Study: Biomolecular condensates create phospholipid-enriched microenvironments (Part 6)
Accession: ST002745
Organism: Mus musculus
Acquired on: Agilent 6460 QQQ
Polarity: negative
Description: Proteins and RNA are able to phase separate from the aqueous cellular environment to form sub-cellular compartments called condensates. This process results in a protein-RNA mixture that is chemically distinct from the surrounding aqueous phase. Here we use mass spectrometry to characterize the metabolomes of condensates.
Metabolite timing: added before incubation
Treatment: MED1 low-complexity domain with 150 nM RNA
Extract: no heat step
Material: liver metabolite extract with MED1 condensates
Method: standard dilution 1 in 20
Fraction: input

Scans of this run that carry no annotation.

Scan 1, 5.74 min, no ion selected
# Ion m/z  Intensity
255.200  100.0

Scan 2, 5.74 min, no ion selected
# Ion m/z  Intensity
255.200  100.0

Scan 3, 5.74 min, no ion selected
# Ion m/z  Intensity
255.200  100.0

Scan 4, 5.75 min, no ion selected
# Ion m/z  Intensity
288.290  100.0

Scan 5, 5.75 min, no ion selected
# Ion m/z  Intensity
241.200  100.0

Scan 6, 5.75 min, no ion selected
# Ion m/z  Intensity
241.000  100.0

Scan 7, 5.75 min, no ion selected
# Ion m/z  Intensity
255.200  100.0

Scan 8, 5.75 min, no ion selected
# Ion m/z  Intensity
255.200  100.0

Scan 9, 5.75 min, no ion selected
# Ion m/z  Intensity
255.200  100.0

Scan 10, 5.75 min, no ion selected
# Ion m/z  Intensity
255.200  100.0

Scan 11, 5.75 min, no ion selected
# Ion m/z  Intensity
288.290  100.0

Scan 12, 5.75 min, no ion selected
# Ion m/z  Intensity
241.200  100.0

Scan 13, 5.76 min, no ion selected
# Ion m/z  Intensity
241.000  100.0

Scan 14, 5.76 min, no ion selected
# Ion m/z  Intensity
255.200  100.0

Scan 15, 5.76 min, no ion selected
# Ion m/z  Intensity
255.200  100.0

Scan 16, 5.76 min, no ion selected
# Ion m/z  Intensity
255.200  100.0

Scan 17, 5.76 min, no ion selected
# Ion m/z  Intensity
255.200  100.0

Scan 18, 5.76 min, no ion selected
# Ion m/z  Intensity
288.290  100.0

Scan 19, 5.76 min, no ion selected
# Ion m/z  Intensity
241.200  100.0

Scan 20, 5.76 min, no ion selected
# Ion m/z  Intensity
241.000  100.0

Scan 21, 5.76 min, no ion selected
# Ion m/z  Intensity
255.200  100.0

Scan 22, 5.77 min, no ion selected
# Ion m/z  Intensity
255.200  100.0

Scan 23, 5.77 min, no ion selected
# Ion m/z  Intensity
255.200  100.0

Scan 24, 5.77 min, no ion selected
# Ion m/z  Intensity
255.200  100.0

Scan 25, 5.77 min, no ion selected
# Ion m/z  Intensity
288.290  100.0

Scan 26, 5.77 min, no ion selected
# Ion m/z  Intensity
241.200  100.0

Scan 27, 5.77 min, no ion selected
# Ion m/z  Intensity
241.000  100.0

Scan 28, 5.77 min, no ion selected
# Ion m/z  Intensity
255.200  100.0

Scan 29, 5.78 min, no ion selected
# Ion m/z  Intensity
255.200  100.0

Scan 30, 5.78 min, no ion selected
# Ion m/z  Intensity
255.200  100.0

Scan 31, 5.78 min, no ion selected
# Ion m/z  Intensity
255.200  100.0

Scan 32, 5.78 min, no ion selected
# Ion m/z  Intensity
288.290  100.0

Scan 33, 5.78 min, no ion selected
# Ion m/z  Intensity
241.200  100.0

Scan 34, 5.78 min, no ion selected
# Ion m/z  Intensity
241.000  100.0

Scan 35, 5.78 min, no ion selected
# Ion m/z  Intensity
255.200  100.0

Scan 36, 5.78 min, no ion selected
# Ion m/z  Intensity
255.200  100.0

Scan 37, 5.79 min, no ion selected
# Ion m/z  Intensity
255.200  100.0

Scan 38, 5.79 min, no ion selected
# Ion m/z  Intensity
255.200  100.0

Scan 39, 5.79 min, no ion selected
# Ion m/z  Intensity
288.290  100.0

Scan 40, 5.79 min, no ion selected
# Ion m/z  Intensity
241.200  100.0

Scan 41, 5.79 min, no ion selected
# Ion m/z  Intensity
241.000  100.0

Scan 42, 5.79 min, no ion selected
# Ion m/z  Intensity
255.200  100.0

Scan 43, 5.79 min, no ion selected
# Ion m/z  Intensity
255.200  100.0

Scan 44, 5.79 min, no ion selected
# Ion m/z  Intensity
255.200  100.0

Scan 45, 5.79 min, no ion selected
# Ion m/z  Intensity
255.200  100.0

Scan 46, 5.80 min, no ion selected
# Ion m/z  Intensity
288.290  100.0

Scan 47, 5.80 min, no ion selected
# Ion m/z  Intensity
241.200  100.0

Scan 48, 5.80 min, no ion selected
# Ion m/z  Intensity
241.000  100.0

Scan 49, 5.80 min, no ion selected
# Ion m/z  Intensity
255.200  100.0

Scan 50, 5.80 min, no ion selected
# Ion m/z  Intensity
255.200  100.0

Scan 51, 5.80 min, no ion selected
# Ion m/z  Intensity
255.200  100.0

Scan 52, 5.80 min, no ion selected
# Ion m/z  Intensity
255.200  100.0

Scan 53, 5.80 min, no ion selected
# Ion m/z  Intensity
288.290  100.0

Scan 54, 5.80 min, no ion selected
# Ion m/z  Intensity
241.200  100.0

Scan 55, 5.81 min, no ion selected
# Ion m/z  Intensity
241.000  100.0

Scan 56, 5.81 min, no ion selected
# Ion m/z  Intensity
255.200  100.0

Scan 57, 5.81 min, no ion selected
# Ion m/z  Intensity
255.200  100.0

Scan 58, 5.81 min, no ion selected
# Ion m/z  Intensity
255.200  100.0

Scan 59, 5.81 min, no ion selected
# Ion m/z  Intensity
255.200  100.0

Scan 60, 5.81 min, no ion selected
# Ion m/z  Intensity
288.290  100.0

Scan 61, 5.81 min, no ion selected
# Ion m/z  Intensity
241.200  100.0

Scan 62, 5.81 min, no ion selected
# Ion m/z  Intensity
241.000  100.0

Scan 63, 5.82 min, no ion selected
# Ion m/z  Intensity
255.200  100.0

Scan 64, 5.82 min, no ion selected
# Ion m/z  Intensity
255.200  100.0

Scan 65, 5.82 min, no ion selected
# Ion m/z  Intensity
255.200  100.0

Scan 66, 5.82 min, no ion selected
# Ion m/z  Intensity
255.200  100.0

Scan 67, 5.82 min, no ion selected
# Ion m/z  Intensity
288.290  100.0

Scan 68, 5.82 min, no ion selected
# Ion m/z  Intensity
241.200  100.0

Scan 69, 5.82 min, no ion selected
# Ion m/z  Intensity
241.000  100.0

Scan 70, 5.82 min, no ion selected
# Ion m/z  Intensity
255.200  100.0

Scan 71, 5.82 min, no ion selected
# Ion m/z  Intensity
255.200  100.0

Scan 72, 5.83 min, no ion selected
# Ion m/z  Intensity
255.200  100.0

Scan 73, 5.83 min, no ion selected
# Ion m/z  Intensity
255.200  100.0

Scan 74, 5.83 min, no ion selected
# Ion m/z  Intensity
288.290  100.0

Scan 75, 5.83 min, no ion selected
# Ion m/z  Intensity
241.200  100.0

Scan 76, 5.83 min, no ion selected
# Ion m/z  Intensity
241.000  100.0

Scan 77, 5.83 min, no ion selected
# Ion m/z  Intensity
255.200  100.0

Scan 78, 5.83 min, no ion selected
# Ion m/z  Intensity
255.200  100.0

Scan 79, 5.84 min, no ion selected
# Ion m/z  Intensity
255.200  100.0

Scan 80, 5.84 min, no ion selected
# Ion m/z  Intensity
255.200  100.0

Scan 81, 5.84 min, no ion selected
# Ion m/z  Intensity
288.290  100.0

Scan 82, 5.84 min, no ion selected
# Ion m/z  Intensity
241.200  100.0

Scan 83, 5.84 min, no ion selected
# Ion m/z  Intensity
241.000  100.0

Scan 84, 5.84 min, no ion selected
# Ion m/z  Intensity
255.200  100.0

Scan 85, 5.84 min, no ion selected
# Ion m/z  Intensity
255.200  100.0

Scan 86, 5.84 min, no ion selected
# Ion m/z  Intensity
255.200  100.0

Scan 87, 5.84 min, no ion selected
# Ion m/z  Intensity
255.200  100.0

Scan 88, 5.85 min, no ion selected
# Ion m/z  Intensity
288.290  100.0

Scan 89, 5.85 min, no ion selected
# Ion m/z  Intensity
241.200  100.0

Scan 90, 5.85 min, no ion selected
# Ion m/z  Intensity
241.000  100.0

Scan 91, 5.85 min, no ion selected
# Ion m/z  Intensity
255.200  100.0

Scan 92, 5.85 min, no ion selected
# Ion m/z  Intensity
255.200  100.0

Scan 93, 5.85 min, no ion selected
# Ion m/z  Intensity
255.200  100.0

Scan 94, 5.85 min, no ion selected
# Ion m/z  Intensity
255.200  100.0

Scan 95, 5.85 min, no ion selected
# Ion m/z  Intensity
288.290  100.0

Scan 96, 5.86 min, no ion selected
# Ion m/z  Intensity
241.200  100.0

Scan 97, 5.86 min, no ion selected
# Ion m/z  Intensity
241.000  100.0

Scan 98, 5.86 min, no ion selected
# Ion m/z  Intensity
255.200  100.0

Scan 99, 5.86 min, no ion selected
# Ion m/z  Intensity
255.200  100.0

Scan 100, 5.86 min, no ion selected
# Ion m/z  Intensity
255.200  100.0
